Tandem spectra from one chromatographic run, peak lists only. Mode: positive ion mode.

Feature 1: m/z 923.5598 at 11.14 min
m/z 537.2263;100.00 / 645.2694;29.27 / 923.5627;25.05 / 613.2435;12.82 / 557.2497;4.59 / 555.2358;3.34 / 522.2023;2.47 / 581.2197;2.09

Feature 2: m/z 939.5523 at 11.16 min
m/z 556.1964;100.00 / 629.2302;86.96 / 661.2635;22.42 / 497.1803;20.00 / 514.2338;10.61 / 570.2255;10.14 / 447.2563;7.62 / 573.2465;6.45 / 569.2028;5.96 / 587.2197;4.54

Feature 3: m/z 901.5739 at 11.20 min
m/z 591.2606;100.00 / 625.2661;75.39 / 531.2393;58.54 / 563.2657;45.04 / 565.2449;35.82 / 623.2869;31.03 / 559.2346;24.51 / 515.2440;18.65 / 485.2339;14.12 / 901.5772;12.68

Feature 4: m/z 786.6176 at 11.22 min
m/z 699.5543;100.00 / 786.6206;69.43 / 184.0735;27.83 / 712.5856;18.49 / 417.2956;12.41 / 113.0598;10.16 / 173.0809;6.56 / 86.0966;4.57 / 430.3279;3.69 / 683.5543;2.96

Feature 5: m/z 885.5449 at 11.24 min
m/z 547.2343;100.00 / 607.2555;86.47 / 606.2473;18.10 / 473.1964;6.54 / 579.2593;3.94 / 474.2048;3.81 / 519.2381;2.65 / 475.2119;2.65 / 447.2179;2.41 / 857.5562;2.33

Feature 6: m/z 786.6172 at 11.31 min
m/z 699.5536;100.00 / 786.6224;70.41 / 184.0735;27.03 / 712.5840;21.28 / 417.2989;11.46 / 113.0599;5.65 / 86.0968;4.17 / 85.0287;4.06 / 325.2753;3.62 / 173.0814;3.56

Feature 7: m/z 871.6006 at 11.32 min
m/z 871.6115;100.00 / 593.2763;35.13 / 533.2550;20.37 / 592.2687;9.70 / 594.2769;3.31 / 643.4027;3.16 / 459.2170;2.84 / 709.5580;2.39 / 534.2590;2.32 / 535.2614;2.14

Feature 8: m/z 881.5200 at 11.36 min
m/z 609.2711;100.00 / 549.2499;99.66 / 881.5184;40.87 / 608.2637;22.50 / 475.2138;9.31 / 81.0700;7.79 / 476.2250;6.48 / 507.2385;6.43 / 567.2645;5.67 / 552.5482;5.58

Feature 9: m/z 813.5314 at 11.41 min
m/z 813.5305;100.00 / 609.3442;67.09 / 591.3328;36.62 / 608.3366;33.54 / 565.3215;21.56 / 563.3391;7.06 / 521.2948;6.55 / 537.3243;4.85 / 795.5228;3.64 / 581.3516;2.55

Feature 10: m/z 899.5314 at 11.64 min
m/z 563.2290;100.00 / 623.2504;65.48 / 581.2396;17.36 / 521.2183;13.35 / 622.2415;12.62 / 899.5244;10.33 / 857.5228;5.03 / 81.0701;4.25 / 83.0857;2.61 / 491.2081;2.55

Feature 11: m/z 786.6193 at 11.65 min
m/z 699.5536;100.00 / 786.6209;60.01 / 184.0734;27.32 / 712.5856;23.25 / 417.2989;10.28 / 113.0598;6.19 / 395.3174;4.02 / 86.0966;3.32 / 85.0285;2.77 / 142.1233;2.20

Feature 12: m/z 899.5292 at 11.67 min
m/z 563.2288;100.00 / 623.2490;68.85 / 899.5364;42.24 / 581.2411;16.91 / 521.2162;13.20 / 621.2532;12.59 / 91.9052;8.03 / 622.2405;6.52 / 489.1950;6.24 / 81.0701;5.77

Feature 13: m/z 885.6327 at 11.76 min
m/z 885.6279;100.00 / 607.2546;21.11 / 547.2348;11.17 / 593.2773;6.73 / 533.2560;5.79 / 753.5486;5.36 / 643.4083;2.54 / 606.2495;2.30 / 723.5747;1.60 / 592.2719;1.59

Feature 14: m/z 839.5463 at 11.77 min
m/z 567.2970;100.00 / 839.5473;61.77 / 566.2896;30.83 / 523.2717;10.17 / 479.2451;8.44 / 493.2594;8.39 / 539.3017;7.54 / 549.2878;4.15 / 449.2346;3.48 / 467.2803;3.19

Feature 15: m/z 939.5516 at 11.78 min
m/z 574.2424;100.00 / 629.2346;23.38 / 661.2504;22.27 / 573.2374;14.75 / 469.1867;14.58 / 542.2122;14.38 / 541.2074;12.76 / 501.2150;12.55 / 524.2011;11.94 / 939.5587;10.81

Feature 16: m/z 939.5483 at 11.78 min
m/z 574.2418;100.00 / 629.2347;26.64 / 661.2466;22.12 / 573.2349;17.29 / 542.2114;17.09 / 469.1888;15.61 / 501.2123;12.55 / 601.2300;11.52 / 541.2075;10.89 / 660.2408;10.83

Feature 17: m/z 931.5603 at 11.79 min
m/z 637.2664;100.00 / 577.2446;49.56 / 655.2772;36.82 / 605.2414;15.16 / 561.2501;9.67 / 593.2789;9.00 / 653.2998;7.88 / 549.2502;7.69 / 531.2411;7.03 / 621.2712;5.27

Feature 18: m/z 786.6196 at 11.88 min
m/z 699.5537;100.00 / 786.6203;61.08 / 184.0735;35.96 / 712.5850;19.91 / 417.2986;9.34 / 113.0595;7.67 / 85.0285;3.96 / 86.0967;3.48 / 91.9042;2.77 / 124.9998;2.55

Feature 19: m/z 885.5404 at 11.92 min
m/z 607.2557;100.00 / 551.2653;64.19 / 547.2341;60.22 / 610.2781;45.26 / 611.2852;16.78 / 606.2543;10.77 / 477.2323;10.73 / 479.2463;8.55 / 478.2357;6.87 / 437.2373;4.94

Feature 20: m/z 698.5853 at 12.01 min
m/z 698.5784;100.00 / 236.1496;46.51 / 474.3769;21.59 / 460.3625;11.99 / 456.3684;11.24 / 144.1021;7.86 / 442.3533;6.71 / 680.6188;3.78 / 162.1123;2.19 / 252.1439;2.18

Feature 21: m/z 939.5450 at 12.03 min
m/z 602.2325;100.00 / 601.2300;64.70 / 629.2252;45.00 / 526.2161;28.76 / 525.2133;23.96 / 556.1902;20.65 / 574.2427;12.67 / 543.2241;12.41 / 513.1771;11.71 / 555.1884;11.35

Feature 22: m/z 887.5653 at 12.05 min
m/z 533.2552;100.00 / 593.2764;97.85 / 887.5577;64.65 / 592.2667;22.22 / 869.5516;17.65 / 609.2711;12.98 / 91.9026;12.20 / 549.2433;8.53 / 91.9081;6.09 / 81.0702;5.75

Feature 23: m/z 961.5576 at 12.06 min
m/z 667.2762;100.00 / 597.2714;83.89 / 685.2875;68.36 / 579.2211;45.14 / 623.2106;34.77 / 651.2039;28.52 / 547.1928;21.26 / 682.2238;20.86 / 598.2709;17.82 / 635.2531;15.14

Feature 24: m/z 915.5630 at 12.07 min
m/z 579.2606;100.00 / 639.2817;91.46 / 915.5631;47.71 / 638.2740;23.68 / 521.2184;22.94 / 581.2401;11.56 / 607.2551;10.08 / 623.2508;6.03 / 505.2233;5.83 / 857.5215;4.22

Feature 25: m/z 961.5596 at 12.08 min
m/z 667.2767;100.00 / 685.2864;56.35 / 597.2715;33.96 / 623.2125;17.77 / 607.2565;13.37 / 684.2795;12.03 / 579.2266;11.47 / 635.2497;10.83 / 546.2250;8.06 / 651.2098;7.03

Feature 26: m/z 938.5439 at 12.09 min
m/z 601.2301;100.00 / 586.2521;85.30 / 585.2478;56.15 / 525.2134;25.32 / 527.2029;19.29 / 938.5483;15.44 / 513.1768;11.21 / 555.1882;10.97 / 528.2079;9.36 / 526.1973;9.18

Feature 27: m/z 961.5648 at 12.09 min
m/z 667.2770;100.00 / 685.2881;54.88 / 607.2529;17.58 / 635.2461;14.31 / 597.2687;11.75 / 625.2647;8.82 / 943.5564;7.81 / 547.1954;7.01 / 546.2236;6.34 / 684.2857;6.24

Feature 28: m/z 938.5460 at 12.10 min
m/z 586.2513;100.00 / 585.2477;60.79 / 601.2305;40.01 / 527.2015;20.06 / 938.5507;15.53 / 525.2133;9.89 / 528.2088;9.75 / 526.1999;9.55 / 662.2659;8.46 / 661.2640;7.21

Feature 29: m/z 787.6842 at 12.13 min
m/z 787.6825;100.00 / 700.5585;15.47 / 184.0732;10.47 / 209.1156;8.65 / 601.5572;4.52 / 713.5925;2.76 / 699.5540;1.55 / 337.0949;1.37 / 432.7366;1.26 / 462.8718;1.21

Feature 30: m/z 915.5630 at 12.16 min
m/z 579.2604;100.00 / 639.2818;90.33 / 915.5634;50.05 / 638.2738;24.62 / 521.2185;21.44 / 581.2393;11.30 / 607.2559;10.79 / 623.2504;6.25 / 505.2216;5.09 / 506.2315;3.97

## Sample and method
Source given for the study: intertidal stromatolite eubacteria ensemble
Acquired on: Q Exactive
Preparation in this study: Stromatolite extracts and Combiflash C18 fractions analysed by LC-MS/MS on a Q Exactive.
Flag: 10
Setting: intertidal pool
Material: stromatolite
Study: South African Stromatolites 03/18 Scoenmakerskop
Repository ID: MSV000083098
